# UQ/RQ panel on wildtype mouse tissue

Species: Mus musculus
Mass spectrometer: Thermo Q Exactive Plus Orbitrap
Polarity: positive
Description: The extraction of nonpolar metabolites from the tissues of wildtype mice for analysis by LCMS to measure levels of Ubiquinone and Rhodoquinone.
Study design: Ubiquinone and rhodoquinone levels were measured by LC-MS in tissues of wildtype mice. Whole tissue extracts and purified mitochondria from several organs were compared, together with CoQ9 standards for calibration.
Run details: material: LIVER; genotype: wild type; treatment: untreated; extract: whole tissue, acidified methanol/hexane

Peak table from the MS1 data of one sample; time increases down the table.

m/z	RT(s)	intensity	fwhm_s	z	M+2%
900.671	271	1.7e4	10	-	-
739.648	271	1.6e4	7	-	-
709.637	271	1.5e4	9	-	-
627.544	271	1.3e4	6	-	-
727.582	271	3.2e4	5	-	-
819.587	271	3.1e4	9	-	-
619.422	271	2.6e4	4	-	-
809.576	271	2.3e4	6	-	-
991.748	271	2.3e4	4	-	-
687.454	271	2.2e4	5	-	-
974.746	271	2.2e4	9	-	-
850.633	271	2.1e4	4	-	-
981.717	271	2.0e4	6	-	-
698.553	271	1.8e4	9	-	-
718.543	271	1.7e4	6	-	-
704.604	271	1.7e4	5	-	-
983.748	271	1.6e4	7	-	-
851.731	272	3.3e4	7	-	-
969.738	272	3.3e4	3	1	-
805.582	272	3.2e4	4	-	-
901.663	272	3.1e4	6	-	-
876.791	272	3.0e4	3	-	-
735.513	272	3.0e4	6	-	-
966.729	272	3.0e4	3	-	-
862.751	272	2.9e4	5	-	-
776.576	272	2.8e4	15	-	-
975.763	272	2.8e4	6	1	-
972.739	272	2.7e4	11	-	-
848.772	272	2.7e4	2	-	-
817.462	272	2.7e4	4	1	-
791.543	272	2.6e4	6	-	-
693.471	272	2.4e4	7	-	-
671.585	272	2.4e4	7	-	-
695.454	272	2.2e4	9	-	-
656.494	272	2.2e4	4	-	-
639.404	272	2.2e4	8	-	-
734.550	272	2.1e4	6	-	-
637.583	272	1.9e4	6	-	-
984.752	272	1.8e4	7	-	-
986.732	272	1.8e4	8	-	-
676.503	272	1.6e4	9	-	-
635.441	272	1.5e4	6	-	-
748.546	272	1.4e4	10	-	-
851.745	273	3.3e4	4	-	-
726.583	273	2.7e4	6	-	-
648.475	273	2.7e4	11	-	-
904.763	273	2.7e4	12	-	-
854.739	273	2.6e4	4	-	-
664.611	273	2.6e4	6	-	-
682.623	273	2.5e4	9	-	-
729.422	273	2.4e4	4	-	-
626.399	273	2.4e4	5	-	-
740.625	273	2.3e4	6	-	-
695.560	273	2.2e4	4	-	-
650.610	273	2.1e4	4	-	-
620.541	273	2.0e4	7	-	-
718.615	273	1.9e4	6	-	-
989.732	273	1.9e4	6	-	-
833.437	273	1.8e4	8	1	-
996.781	273	1.7e4	6	1	-
670.555	273	2.9e4	6	-	-
668.628	273	2.2e4	10	-	-
607.566	273	1.6e4	10	-	-
652.612	274	2.7e4	6	-	-
978.781	274	2.6e4	6	1	-
681.622	274	2.6e4	4	-	-
864.757	274	2.5e4	9	-	-
666.625	274	2.4e4	5	-	-
638.659	274	2.1e4	6	-	-
656.564	274	1.7e4	2	-	-
692.628	274	1.7e4	7	-	-
608.578	274	2.9e4	3	-	-
724.652	274	2.5e4	6	-	-
656.486	274	2.5e4	4	-	-
622.584	274	2.5e4	5	-	-
707.629	274	2.2e4	10	-	-
696.456	274	2.2e4	6	-	-
970.752	274	1.8e4	4	-	-
636.643	274	1.6e4	4	-	-
966.758	274	1.6e4	5	-	-
606.559	274	1.4e4	7	-	-
649.593	274	1.4e4	2	-	-
685.571	275	2.8e4	5	-	-
618.499	275	2.8e4	3	-	-
957.865	275	1.4e4	3	-	-
663.588	276	2.6e4	5	-	-
977.786	276	2.5e4	4	-	-
639.589	276	1.6e4	3	-	-
674.608	276	1.6e4	4	-	-
627.460	276	1.4e4	4	-	-
617.598	276	1.3e4	7	-	-
827.681	276	2.5e4	4	-	-
633.503	276	1.9e4	4	-	-
723.656	276	1.5e4	7	-	-
906.663	277	3.0e4	5	-	-
791.554	277	2.7e4	3	-	-
688.607	277	2.3e4	6	-	-
732.525	277	1.9e4	4	-	-
876.769	277	1.5e4	6	-	-
822.727	278	3.1e4	4	-	-
863.627	278	3.0e4	5	-	-
628.496	278	2.7e4	6	-	-
850.748	278	2.2e4	6	-	-
611.543	278	2.2e4	3	-	-
734.537	278	2.1e4	11	-	-
602.534	278	1.9e4	8	-	-
630.559	278	1.9e4	4	-	-
672.531	278	1.8e4	8	-	-
720.639	279	3.4e4	4	-	-
602.444	279	3.2e4	5	-	-
657.500	279	3.2e4	4	-	-
953.731	279	2.9e4	11	-	-
969.736	279	2.7e4	7	-	-
931.239	279	2.6e4	2	-	-
844.700	279	2.3e4	9	-	-
831.620	279	1.8e4	6	-	-
741.624	279	1.7e4	5	-	-
603.455	279	1.6e4	7	-	-
823.716	279	1.5e4	5	-	-
945.740	279	2.7e4	7	-	-
743.632	279	2.6e4	5	-	-
903.667	279	2.3e4	9	-	-
853.625	279	2.2e4	7	-	-
955.722	279	2.2e4	6	-	-
799.564	279	2.0e4	4	-	-
661.511	279	1.9e4	5	-	-
972.759	279	1.7e4	4	-	-
964.779	279	1.7e4	4	-	-
761.589	279	1.6e4	4	-	-
803.582	279	1.5e4	6	-	-
848.740	279	1.5e4	4	-	-
689.615	279	1.3e4	7	-	-
801.606	280	3.2e4	8	-	-
815.651	280	3.1e4	6	-	-
722.655	280	3.1e4	3	-	-
928.714	280	3.0e4	10	-	-
805.570	280	2.6e4	4	-	-
957.707	280	2.5e4	4	-	-
619.583	280	2.3e4	7	-	-
902.724	280	2.1e4	13	-	-
671.576	280	1.8e4	4	-	-
967.738	280	1.8e4	9	-	-
628.492	281	3.2e4	6	-	-
767.531	281	3.1e4	4	-	-
888.745	281	2.9e4	5	-	-
718.409	281	2.8e4	2	-	-
890.668	281	2.8e4	6	-	-
811.557	281	2.5e4	9	-	-
779.559	281	2.0e4	6	-	-
791.546	281	3.4e4	7	-	-
980.809	281	3.4e4	4	-	-
836.715	281	3.3e4	4	-	-
621.430	281	3.2e4	6	-	-
945.721	281	2.9e4	8	-	-
901.668	281	2.8e4	7	-	-
864.634	281	2.5e4	4	-	-
735.526	281	2.1e4	14	-	-
670.427	281	2.0e4	8	-	-
981.781	281	2.0e4	6	1	-
630.783	281	1.6e4	9	-	-
788.522	282	3.2e4	12	-	-
708.769	282	3.1e4	4	-	-
702.622	282	2.9e4	4	1	-
796.545	282	2.5e4	6	-	-
801.592	282	2.5e4	17	-	-
810.554	282	2.5e4	7	-	-
619.435	282	2.4e4	10	-	-
827.608	282	2.2e4	4	-	-
735.653	282	2.1e4	9	-	-
694.488	282	2.0e4	5	-	-
756.350	282	1.9e4	3	-	-
850.378	282	1.9e4	3	-	-
699.406	282	1.3e4	10	-	-
649.437	282	3.1e4	6	-	-
789.520	282	2.9e4	4	-	-
811.348	282	2.6e4	2	-	-
606.584	282	2.6e4	4	1	-
748.549	282	2.1e4	4	-	-
855.336	282	1.7e4	2	-	-
757.348	282	1.7e4	2	-	-
811.575	283	2.7e4	12	-	-
713.445	283	2.0e4	6	-	-
682.958	283	2.0e4	2	-	-
637.538	283	1.9e4	4	-	-
749.536	283	1.7e4	10	-	-
651.551	283	1.7e4	2	-	-
863.643	284	3.4e4	9	-	-
777.563	284	3.2e4	7	-	-
605.415	284	1.7e4	4	-	-
943.719	284	3.0e4	12	-	-
961.722	284	1.5e4	8	-	-
600.558	285	2.7e4	4	-	-
613.611	285	2.2e4	7	-	-
660.499	285	1.9e4	21	-	-
760.206	285	1.8e4	3	1	-
900.689	285	1.8e4	5	-	-
714.503	285	1.6e4	6	-	-
766.660	285	1.5e4	5	-	-
656.505	285	1.5e4	7	-	-
805.586	285	1.4e4	4	-	-
614.490	285	2.5e4	3	-	-
605.524	285	2.4e4	4	-	-
890.785	285	2.2e4	12	-	-
836.737	285	2.2e4	7	-	-
688.523	285	1.8e4	8	-	-
810.696	285	1.5e4	6	-	-
818.712	285	1.5e4	4	-	-
701.527	285	1.5e4	3	-	-
659.513	286	3.1e4	6	-	-
959.738	286	2.5e4	8	-	-
958.747	286	2.3e4	2	-	-
699.609	286	2.2e4	4	-	-
778.711	286	2.2e4	4	-	-
694.650	286	2.1e4	4	-	-
716.639	286	1.9e4	4	-	-
806.266	286	1.8e4	2	-	-
825.697	286	1.7e4	6	-	-
789.631	286	1.6e4	12	-	-
659.603	286	1.6e4	3	-	-
822.737	286	1.6e4	3	-	-
771.647	286	1.5e4	4	-	-
864.767	286	1.5e4	17	-	-
636.628	286	1.5e4	4	-	-
667.445	286	1.3e4	10	-	-
636.998	287	3.3e4	3	1	-
784.677	287	3.0e4	5	-	-
609.594	287	2.4e4	6	-	-
689.539	287	2.3e4	5	-	-
954.750	287	2.3e4	8	-	-
727.605	287	2.0e4	7	-	-
853.720	287	1.8e4	7	-	-
847.624	287	1.8e4	5	-	-
764.694	287	1.7e4	6	-	-
706.638	287	1.4e4	4	-	-
800.683	287	1.4e4	5	-	-
720.652	287	1.4e4	5	-	-
631.576	287	3.3e4	5	-	-
747.575	287	2.6e4	5	-	-
684.585	287	2.4e4	3	-	-
692.645	287	2.4e4	4	-	-
955.742	287	2.4e4	11	1	-
749.675	287	2.3e4	7	-	-
730.565	287	2.3e4	6	-	-
608.505	287	2.2e4	3	-	-
672.524	287	2.1e4	6	-	-
946.771	287	2.1e4	6	-	-
742.631	287	2.1e4	3	-	-
806.716	287	1.9e4	7	-	-
698.605	287	1.8e4	5	-	-
704.522	287	1.7e4	17	-	-
774.688	287	1.7e4	2	-	-
733.548	287	1.7e4	5	-	-
625.486	287	1.5e4	3	-	-
690.526	287	1.4e4	6	-	-
926.724	288	3.3e4	8	-	-
843.716	288	3.1e4	7	-	-
928.723	288	2.5e4	6	-	-
963.710	288	2.2e4	6	-	-
957.712	288	2.1e4	5	-	-
729.422	288	2.1e4	16	-	-
956.735	288	2.0e4	9	-	-
965.710	288	2.0e4	7	-	-
830.655	288	1.9e4	6	-	-
967.709	288	1.8e4	15	-	-
821.608	288	1.6e4	8	-	-
799.677	288	1.5e4	3	-	-
966.747	288	1.4e4	4	-	-
852.734	288	1.4e4	9	-	-
669.421	289	3.4e4	27	-	-
929.670	289	3.4e4	29	-	-
872.770	289	3.2e4	17	-	-
614.623	289	3.2e4	6	-	-
855.649	289	2.9e4	11	-	-
727.455	289	2.8e4	8	-	-
859.692	289	2.8e4	4	-	-
703.541	289	2.6e4	9	-	-
932.669	289	2.5e4	7	-	-
890.650	289	2.5e4	17	-	-
878.765	289	2.0e4	10	-	-
873.751	289	1.9e4	4	-	-
813.577	289	1.9e4	7	-	-
712.490	289	1.8e4	6	-	-
653.473	289	1.7e4	44	-	-
874.769	289	1.6e4	9	-	-
702.534	289	1.5e4	10	-	-
630.477	289	1.5e4	3	-	-
826.699	289	1.5e4	8	-	-
876.770	289	1.4e4	3	-	-
906.662	289	3.2e4	7	-	-
604.514	289	2.7e4	4	-	-
613.617	289	2.2e4	5	-	-
656.505	289	1.9e4	16	-	-
715.487	289	1.8e4	4	-	-
642.371	289	1.8e4	28	-	-
809.571	289	1.6e4	3	-	-
972.757	289	1.6e4	8	-	-
880.752	289	1.4e4	6	-	-
676.505	289	1.3e4	10	-	-
764.529	290	1.4e4	7	-	-
672.627	290	2.7e4	2	-	-
944.736	290	2.6e4	9	-	-
945.740	290	2.6e4	5	-	-
651.551	290	2.4e4	6	-	-
847.617	290	2.1e4	6	-	-
771.557	290	2.0e4	8	-	-
786.584	290	1.4e4	14	-	-
844.706	290	1.3e4	4	-	-
640.628	291	3.1e4	4	-	-
619.532	291	3.0e4	5	-	-
769.591	291	2.8e4	7	-	-
752.506	291	2.2e4	6	-	-
862.780	291	1.8e4	3	-	-
850.741	291	1.5e4	2	-	-
730.661	292	2.5e4	4	-	-
766.520	292	2.3e4	12	1	-
795.588	292	1.8e4	9	-	-
763.546	292	1.6e4	6	-	-
792.569	292	1.3e4	4	-	-
762.687	292	2.1e4	7	-	-
785.551	292	2.1e4	9	-	-
713.455	292	1.6e4	6	-	-
859.674	293	1.8e4	6	-	-
746.548	293	1.6e4	9	-	-
683.425	293	1.5e4	7	-	-
829.620	293	1.5e4	7	-	-
619.431	293	2.3e4	4	-	-
717.565	293	1.8e4	2	-	-
622.618	294	2.3e4	6	-	-
964.801	294	1.7e4	4	-	-
963.718	295	2.0e4	9	-	-
904.764	295	1.8e4	10	-	-
608.517	295	1.4e4	4	-	-
813.603	295	1.7e4	4	-	-
631.569	295	1.6e4	7	-	-
656.606	295	1.6e4	5	-	-
862.755	295	1.5e4	9	-	-
802.602	295	1.5e4	7	-	-
636.631	296	3.4e4	6	-	-
621.444	296	3.2e4	6	-	-
665.567	296	2.3e4	4	-	-
928.739	296	2.2e4	3	-	-
757.582	296	1.7e4	12	-	-
803.589	296	1.4e4	15	-	-
686.636	297	2.5e4	5	1	-
601.522	297	2.7e4	6	-	-
644.506	297	2.5e4	4	-	-
709.384	298	3.4e4	4	-	-
628.496	298	3.3e4	232	-	-
858.669	298	2.4e4	21	-	-
718.661	298	2.2e4	7	1	-
783.621	298	2.1e4	7	-	-
733.549	298	2.1e4	12	-	-
969.745	298	2.0e4	27	-	-
774.581	298	2.0e4	23	-	-
630.479	298	1.9e4	4	-	-
880.756	298	1.7e4	9	-	-
849.609	298	1.6e4	6	-	-
770.603	298	1.4e4	4	-	-
700.491	298	1.4e4	6	-	-
667.437	298	1.4e4	14	-	-
764.528	298	1.3e4	3	-	-
621.435	298	3.2e4	17	-	-
601.534	298	2.7e4	12	-	-
842.695	298	2.5e4	10	-	-
799.569	298	2.3e4	9	-	-
903.664	298	2.3e4	14	1	-
654.642	298	2.3e4	9	-	-
659.527	298	2.3e4	24	-	-
773.568	298	2.2e4	17	-	-
732.550	298	2.0e4	11	-	-
788.524	298	1.9e4	10	-	-
952.716	298	1.8e4	12	-	-
954.740	298	1.8e4	28	-	-
702.525	298	1.8e4	9	-	-
809.588	298	1.7e4	6	-	-
747.548	298	1.7e4	15	-	-
651.453	298	1.5e4	20	-	-
698.773	298	1.4e4	85	-	-
692.653	298	1.4e4	9	1	-
879.623	299	3.1e4	3	-	-
899.768	299	2.9e4	6	-	-
955.736	299	2.2e4	5	-	-
877.749	299	2.1e4	6	-	-
731.577	299	1.8e4	7	-	-
772.612	299	1.7e4	4	-	-
776.576	299	1.5e4	58	-	-
666.459	299	1.4e4	42	-	-
645.454	300	2.5e4	7	-	-
840.676	300	2.4e4	11	-	-
611.348	300	1.6e4	6	-	-
610.391	300	1.6e4	3	-	-
961.723	300	1.4e4	6	-	-
616.171	300	1.4e4	4	-	-
764.697	300	1.4e4	8	-	-
962.743	300	1.3e4	9	-	-
690.517	300	1.3e4	12	-	-
852.716	300	1.3e4	9	-	-
618.489	300	2.8e4	3	-	-
679.479	300	2.4e4	23	-	-
876.774	300	1.9e4	9	-	-
